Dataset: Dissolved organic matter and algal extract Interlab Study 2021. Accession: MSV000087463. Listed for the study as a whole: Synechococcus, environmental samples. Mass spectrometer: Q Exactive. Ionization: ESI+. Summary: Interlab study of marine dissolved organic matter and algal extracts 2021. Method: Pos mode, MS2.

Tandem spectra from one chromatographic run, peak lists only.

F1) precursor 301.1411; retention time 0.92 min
1. 222.9414 <29>
2. 226.8976 <23>
3. 245.0782 <32>
4. 252.9848 <25>
5. 259.9649 <36>
6. 260.9610 <37>
7. 278.9651 <40>
8. 280.9312 <27>
9. 296.9728 <126>
10. 301.1409 <999>

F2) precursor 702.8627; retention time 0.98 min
1. 90.9771 <498>
2. 158.9639 <457>
3. 226.9512 <999>
4. 227.9546 <25>
5. 294.9388 <63>
6. 362.9259 <210>
7. 430.9127 <68>

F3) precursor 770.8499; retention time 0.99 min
1. 90.9771 <453>
2. 158.9638 <440>
3. 226.9510 <999>
4. 227.9542 <26>
5. 294.9382 <51>
6. 362.9254 <229>
7. 363.9281 <12>
8. 430.9131 <134>
9. 498.8995 <15>

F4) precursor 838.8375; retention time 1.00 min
1. 90.9771 <401>
2. 158.9638 <369>
3. 226.9510 <999>
4. 227.9543 <20>
5. 294.9387 <61>
6. 362.9253 <274>
7. 363.0283 <12>
8. 430.9133 <247>
9. 498.8989 <37>
10. 566.8878 <11>

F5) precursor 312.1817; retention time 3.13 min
1. 74.0724 <58>
2. 89.0608 <58>
3. 126.0555 <53>
4. 252.1235 <74>
5. 293.1147 <75>
6. 293.1522 <65>
7. 294.0969 <87>
8. 294.1358 <86>
9. 295.1304 <85>
10. 312.1816 <999>

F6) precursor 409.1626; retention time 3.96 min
1. 120.0816 <596>
2. 331.1289 <544>
3. 345.1403 <504>
4. 359.1254 <516>
5. 363.1514 <550>
6. 364.1434 <484>
7. 373.1381 <517>
8. 377.1350 <874>
9. 391.1493 <999>
10. 392.1348 <813>

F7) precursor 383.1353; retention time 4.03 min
1. 284.1859 <491>
2. 305.1106 <486>
3. 319.1229 <591>
4. 333.1098 <466>
5. 337.1354 <500>
6. 347.1153 <494>
7. 351.1180 <658>
8. 365.1313 <999>
9. 365.1721 <526>
10. 366.1182 <625>

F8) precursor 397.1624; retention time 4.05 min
1. 213.0913 <602>
2. 289.1095 <619>
3. 319.1270 <705>
4. 333.1383 <758>
5. 334.1305 <728>
6. 361.1362 <731>
7. 365.1362 <911>
8. 379.1075 <670>
9. 379.1505 <999>
10. 380.1389 <874>

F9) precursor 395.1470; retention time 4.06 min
1. 303.1262 <304>
2. 331.1212 <278>
3. 335.1236 <273>
4. 349.1360 <451>
5. 359.1182 <295>
6. 377.1294 <632>
7. 377.1711 <376>
8. 378.1217 <282>
9. 378.1579 <287>
10. 395.1429 <999>

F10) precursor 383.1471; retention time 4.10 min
1. 169.0502 <555>
2. 173.0968 <446>
3. 319.1230 <509>
4. 320.1151 <471>
5. 347.1173 <516>
6. 348.1110 <560>
7. 351.1186 <445>
8. 365.1321 <999>
9. 366.1160 <683>
10. 366.1590 <547>

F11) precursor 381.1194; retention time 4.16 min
1. 120.0813 <685>
2. 124.0762 <550>
3. 229.0867 <603>
4. 317.1055 <607>
5. 335.1172 <610>
6. 349.1017 <492>
7. 349.1406 <995>
8. 363.1139 <999>
9. 363.1561 <880>
10. 364.1411 <929>

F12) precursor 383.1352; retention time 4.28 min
1. 173.0974 <580>
2. 215.1086 <642>
3. 217.0877 <705>
4. 273.1138 <692>
5. 305.1091 <741>
6. 319.1216 <797>
7. 323.1205 <609>
8. 351.1168 <726>
9. 365.1276 <999>
10. 366.1202 <689>

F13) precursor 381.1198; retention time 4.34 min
1. 173.0969 <458>
2. 289.1108 <457>
3. 317.1438 <456>
4. 335.1163 <516>
5. 335.1579 <471>
6. 349.1397 <799>
7. 363.1130 <773>
8. 363.1567 <999>
9. 364.1403 <778>
10. 381.1240 <756>

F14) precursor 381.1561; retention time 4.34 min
1. 203.1076 <614>
2. 215.1075 <669>
3. 289.1096 <589>
4. 317.1069 <670>
5. 335.1162 <643>
6. 336.1465 <733>
7. 349.1413 <996>
8. 363.1084 <868>
9. 363.1566 <972>
10. 364.1385 <999>

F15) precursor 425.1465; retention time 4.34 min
1. 120.0815 <539>
2. 176.0922 <464>
3. 343.1214 <516>
4. 361.1322 <613>
5. 375.1197 <496>
6. 379.1452 <507>
7. 407.1403 <695>
8. 407.1815 <670>
9. 408.1306 <525>
10. 425.1497 <999>

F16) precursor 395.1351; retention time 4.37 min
1. 72.0819 <626>
2. 185.0968 <404>
3. 196.0973 <534>
4. 215.1077 <404>
5. 303.1271 <398>
6. 349.1335 <487>
7. 363.1156 <612>
8. 377.1283 <878>
9. 377.1765 <583>
10. 395.1402 <999>

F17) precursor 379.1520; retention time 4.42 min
1. 274.1102 <212>
2. 301.1128 <229>
3. 315.1258 <292>
4. 333.1385 <265>
5. 334.1323 <245>
6. 347.1240 <326>
7. 361.1358 <525>
8. 361.1799 <291>
9. 362.1252 <289>
10. 379.1479 <999>

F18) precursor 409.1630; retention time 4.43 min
1. 86.0973 <548>
2. 227.1073 <514>
3. 285.1148 <457>
4. 317.1076 <491>
5. 345.1369 <441>
6. 363.1512 <495>
7. 373.1332 <463>
8. 377.1346 <999>
9. 391.1479 <980>
10. 392.1316 <792>

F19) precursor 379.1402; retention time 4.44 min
1. 86.0974 <499>
2. 201.0917 <475>
3. 301.1119 <453>
4. 315.1255 <604>
5. 319.1272 <499>
6. 333.1392 <628>
7. 347.1233 <746>
8. 361.1367 <999>
9. 361.1823 <557>
10. 362.1252 <633>

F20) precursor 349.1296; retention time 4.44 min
1. 120.0812 <493>
2. 285.1144 <486>
3. 289.1139 <512>
4. 303.1282 <700>
5. 317.1136 <734>
6. 317.1515 <612>
7. 331.1271 <999>
8. 331.1630 <699>
9. 332.1155 <512>
10. 332.1530 <512>

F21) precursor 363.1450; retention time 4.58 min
1. 157.1017 <480>
2. 185.0968 <494>
3. 243.1025 <398>
4. 257.1190 <440>
5. 303.1302 <435>
6. 317.1445 <558>
7. 318.1364 <391>
8. 331.1282 <770>
9. 345.1421 <999>
10. 346.1292 <578>

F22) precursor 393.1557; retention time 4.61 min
1. 215.1078 <391>
2. 241.1231 <410>
3. 269.1183 <464>
4. 347.1151 <397>
5. 347.1543 <431>
6. 357.1356 <413>
7. 361.1405 <611>
8. 375.0615 <723>
9. 375.1537 <999>
10. 376.1381 <635>

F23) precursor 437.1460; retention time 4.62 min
1. 95.0503 <502>
2. 120.0817 <547>
3. 269.1191 <496>
4. 313.1103 <507>
5. 391.1451 <697>
6. 405.1288 <501>
7. 405.1696 <502>
8. 419.1329 <807>
9. 419.1910 <739>
10. 437.1493 <999>

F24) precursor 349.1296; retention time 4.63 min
1. 109.0656 <683>
2. 158.0819 <990>
3. 169.0867 <802>
4. 199.0432 <638>
5. 285.1149 <576>
6. 303.1284 <664>
7. 304.1919 <770>
8. 317.1133 <755>
9. 317.1511 <861>
10. 331.1250 <999>

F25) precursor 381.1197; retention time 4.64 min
1. 215.1077 <451>
2. 257.1185 <425>
3. 289.1117 <354>
4. 331.1273 <373>
5. 335.1164 <382>
6. 345.1378 <374>
7. 349.1406 <690>
8. 363.1539 <999>
9. 364.1399 <446>
10. 381.1146 <546>

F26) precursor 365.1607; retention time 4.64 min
1. 173.0969 <652>
2. 229.1223 <607>
3. 301.1113 <636>
4. 305.1059 <622>
5. 319.1224 <799>
6. 333.1065 <767>
7. 333.1400 <793>
8. 347.1181 <978>
9. 347.1534 <999>
10. 348.1472 <955>

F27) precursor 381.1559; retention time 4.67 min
1. 164.0713 <526>
2. 173.0959 <568>
3. 175.0762 <526>
4. 201.0921 <634>
5. 215.1075 <552>
6. 257.1181 <640>
7. 317.1068 <521>
8. 349.1406 <806>
9. 363.1519 <999>
10. 364.1414 <811>

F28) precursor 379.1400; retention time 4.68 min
1. 120.0817 <590>
2. 255.1032 <577>
3. 273.1147 <698>
4. 333.1385 <670>
5. 347.1236 <908>
6. 347.1616 <605>
7. 361.1364 <999>
8. 361.1771 <677>
9. 362.1222 <725>
10. 362.1637 <665>

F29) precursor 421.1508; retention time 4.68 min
1. 86.0975 <307>
2. 157.1020 <280>
3. 269.1177 <257>
4. 329.1418 <282>
5. 343.1205 <299>
6. 357.1367 <278>
7. 375.1475 <375>
8. 403.1438 <682>
9. 404.1359 <257>
10. 421.1480 <999>

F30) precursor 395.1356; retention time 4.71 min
1. 215.1076 <519>
2. 289.1100 <489>
3. 331.1203 <518>
4. 349.1324 <473>
5. 363.1156 <477>
6. 363.1569 <589>
7. 377.1221 <618>
8. 377.1674 <532>
9. 378.1610 <581>
10. 395.1411 <999>
